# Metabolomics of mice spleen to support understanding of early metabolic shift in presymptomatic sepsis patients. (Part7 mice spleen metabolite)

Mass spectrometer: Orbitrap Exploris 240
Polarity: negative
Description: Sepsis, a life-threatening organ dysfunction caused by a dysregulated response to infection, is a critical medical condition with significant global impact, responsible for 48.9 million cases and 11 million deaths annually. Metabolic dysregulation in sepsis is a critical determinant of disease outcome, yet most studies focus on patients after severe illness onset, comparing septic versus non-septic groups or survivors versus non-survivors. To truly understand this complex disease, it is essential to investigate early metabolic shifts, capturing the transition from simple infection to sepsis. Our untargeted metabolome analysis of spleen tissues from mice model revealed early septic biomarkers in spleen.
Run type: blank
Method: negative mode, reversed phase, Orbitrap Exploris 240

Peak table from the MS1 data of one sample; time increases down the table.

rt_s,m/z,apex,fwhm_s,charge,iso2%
799,403.849,2.6e4,9,-,-
799,130.940,2.6e4,21,-,-
800,260.902,3.9e4,41,-,-
800,159.887,3.7e4,40,-,-
801,184.890,3.3e4,13,-,-
801,328.890,3.2e4,16,-,-
801,557.813,2.7e4,7,-,-
801,451.808,4.3e4,51,-,-
801,203.074,3.8e4,25,-,-
801,748.724,3.6e4,18,-,-
801,324.908,3.2e4,12,-,-
801,483.792,2.6e4,7,-,-
801,517.779,2.5e4,5,-,-
802,189.940,3.8e4,7,-,-
802,256.867,3.5e4,8,-,-
802,541.824,3.2e4,18,-,-
802,398.887,3.1e4,37,-,-
802,728.812,2.4e4,5,-,-
803,327.831,4.9e4,50,-,-
803,493.819,2.8e4,7,-,-
803,199.851,2.8e4,5,-,-
803,766.694,2.7e4,6,-,-
803,417.848,2.6e4,5,-,-
803,262.858,3.8e4,11,-,-
804,191.932,5.1e4,33,-,-
804,557.871,3.4e4,11,-,-
804,535.807,2.9e4,6,-,-
804,227.795,2.7e4,8,-,-
804,624.708,2.7e4,7,-,-
805,204.974,3.9e4,15,-,-
805,285.853,3.2e4,3,-,-
805,248.922,3.2e4,14,-,-
805,320.834,3.0e4,9,-,-
805,167.923,2.9e4,16,-,-
805,236.920,2.8e4,10,-,-
805,582.881,2.5e4,7,-,-
805,112.988,4.3e4,7,-,-
805,544.818,3.9e4,27,-,-
805,397.138,3.1e4,7,-,-
806,597.790,3.2e4,6,-,-
806,556.720,3.1e4,4,-,-
807,617.768,4.5e4,12,-,-
807,244.884,4.4e4,20,-,-
807,165.894,3.8e4,15,-,-
807,114.949,3.8e4,68,-,-
807,131.944,3.8e4,7,-,-
807,292.883,3.7e4,14,-,-
807,136.892,3.7e4,5,-,-
807,146.884,3.6e4,66,-,-
807,120.908,3.6e4,7,-,-
807,385.163,3.3e4,5,-,-
807,168.836,2.9e4,11,-,-
807,256.921,2.5e4,5,-,-
807,223.951,4.5e4,86,-,-
807,266.896,3.9e4,20,-,-
807,206.855,3.6e4,39,-,-
807,527.808,3.5e4,4,-,-
807,561.865,3.4e4,12,-,-
807,306.859,3.2e4,5,-,-
807,130.939,3.2e4,24,-,-
807,193.997,3.0e4,6,-,-
807,257.906,2.6e4,12,-,-
807,657.717,2.4e4,3,-,-
808,463.890,4.4e4,4,-,-
808,309.857,4.1e4,12,-,-
808,178.961,3.5e4,7,-,-
808,550.800,3.2e4,11,-,-
808,591.762,3.0e4,4,-,-
808,477.778,2.7e4,4,-,-
808,507.801,2.3e4,5,-,-
809,224.909,4.1e4,19,-,-
809,319.890,3.4e4,24,-,-
809,136.872,3.2e4,18,-,-
809,248.922,2.8e4,7,-,-
809,192.890,2.7e4,6,-,-
809,157.863,4.4e4,16,-,-
809,305.910,3.5e4,6,-,-
809,348.839,3.0e4,11,-,-
809,330.827,2.9e4,7,-,-
809,418.846,2.8e4,11,-,-
809,147.942,2.6e4,3,-,-
809,221.842,2.6e4,8,-,-
809,594.838,2.4e4,8,-,-
810,294.880,3.9e4,50,-,-
810,141.936,3.3e4,14,-,-
810,154.974,3.1e4,3,-,-
810,350.858,3.0e4,18,-,-
810,236.920,2.7e4,11,-,-
810,437.814,2.6e4,12,-,-
811,344.864,3.1e4,10,-,-
811,260.981,3.1e4,6,-,-
811,208.977,2.8e4,14,-,-
811,355.849,2.8e4,20,-,-
812,128.871,4.5e4,25,-,-
812,748.723,3.7e4,7,-,-
812,464.803,3.4e4,12,-,-
812,557.813,3.4e4,9,-,-
812,588.818,2.6e4,9,-,-
812,480.793,2.2e4,6,-,-
813,778.711,3.6e4,7,-,-
813,678.798,3.3e4,5,-,-
813,519.779,3.2e4,10,-,-
813,365.884,4.6e4,74,-,-
813,218.869,3.2e4,5,-,-
813,191.937,2.7e4,8,-,-
814,462.877,6.1e4,10,-,-
814,624.755,4.9e4,66,-,-
814,417.850,3.6e4,28,-,-
814,195.855,3.4e4,5,-,-
814,189.940,2.7e4,5,-,-
814,641.776,2.6e4,5,-,-
814,238.858,2.5e4,7,-,-
815,349.904,4.4e4,24,-,-
815,468.816,3.7e4,12,-,-
815,166.994,3.4e4,49,-,-
815,744.783,3.4e4,5,-,-
815,86.947,2.8e4,6,-,-
815,147.942,2.7e4,3,-,-
815,305.860,4.8e4,331,-,-
815,414.851,3.2e4,9,-,-
815,102.957,2.6e4,5,-,-
816,178.904,3.9e4,22,-,-
816,162.933,3.4e4,5,-,-
816,261.881,3.4e4,13,-,-
816,343.893,2.9e4,7,-,-
816,527.808,2.8e4,5,-,-
816,147.935,3.9e4,46,-,-
816,452.923,3.8e4,19,-,-
816,669.750,3.7e4,31,-,-
816,155.897,3.3e4,7,-,-
816,482.810,2.6e4,3,-,-
817,557.871,3.5e4,11,-,-
818,790.696,3.7e4,9,-,-
818,159.887,3.6e4,7,-,-
818,340.203,3.6e4,8,-,-
818,208.922,2.7e4,5,-,-
818,212.921,5.3e4,30,-,-
818,318.798,4.1e4,11,-,-
818,204.018,4.0e4,41,-,-
818,138.899,2.5e4,9,-,-
818,174.961,2.4e4,5,-,-
819,266.896,3.6e4,48,-,-
819,209.919,3.6e4,9,-,-
819,325.906,3.2e4,9,-,-
819,214.880,3.2e4,7,-,-
819,344.864,2.8e4,7,-,-
819,148.939,2.7e4,12,-,-
819,533.808,2.7e4,7,-,-
819,234.932,2.3e4,5,-,-
820,518.831,4.0e4,18,-,-
820,136.906,3.9e4,107,-,-
820,619.767,3.8e4,3,-,-
820,778.711,3.7e4,12,-,-
820,306.908,3.3e4,24,-,-
820,679.705,3.2e4,8,-,-
820,321.872,3.0e4,8,-,-
820,756.740,3.0e4,6,-,-
820,191.946,4.0e4,14,-,-
820,199.887,4.0e4,31,-,-
820,507.876,3.5e4,32,-,-
820,455.787,3.1e4,9,-,-
820,678.796,3.1e4,11,-,-
821,147.939,3.7e4,47,-,-
821,285.853,3.6e4,18,-,-
821,495.791,3.5e4,8,-,-
822,556.720,3.5e4,18,-,-
822,130.984,3.4e4,24,-,-
822,355.849,3.4e4,5,-,-
822,168.836,3.2e4,18,-,-
822,238.858,3.2e4,9,-,-
822,178.904,3.2e4,12,-,-
822,327.906,3.1e4,17,-,-
822,594.838,3.3e4,12,-,-
822,612.748,2.7e4,5,-,-
822,644.850,2.6e4,3,-,-
822,483.792,2.3e4,5,-,-
823,134.875,3.4e4,6,-,-
823,385.163,3.3e4,8,-,-
823,367.877,2.8e4,6,-,-
824,193.839,3.5e4,20,-,-
824,426.103,3.5e4,6,-,-
824,535.807,3.1e4,8,-,-
824,561.865,3.0e4,11,-,-
824,187.098,2.8e4,10,-,-
824,539.826,2.7e4,14,-,-
824,104.929,4.7e4,179,-,-
824,538.801,3.5e4,9,-,-
824,602.765,2.5e4,7,-,-
825,173.876,4.0e4,18,-,-
825,407.879,3.2e4,10,-,-
825,135.895,2.5e4,20,-,-
826,188.888,4.0e4,39,-,-
826,657.717,3.6e4,24,-,-
826,350.858,3.3e4,11,-,-
826,519.778,2.8e4,5,-,-
826,494.814,2.2e4,7,-,-
826,225.799,5.7e4,38,-,-
826,390.873,5.2e4,97,-,-
826,284.878,5.1e4,28,-,-
826,171.947,4.5e4,30,-,-
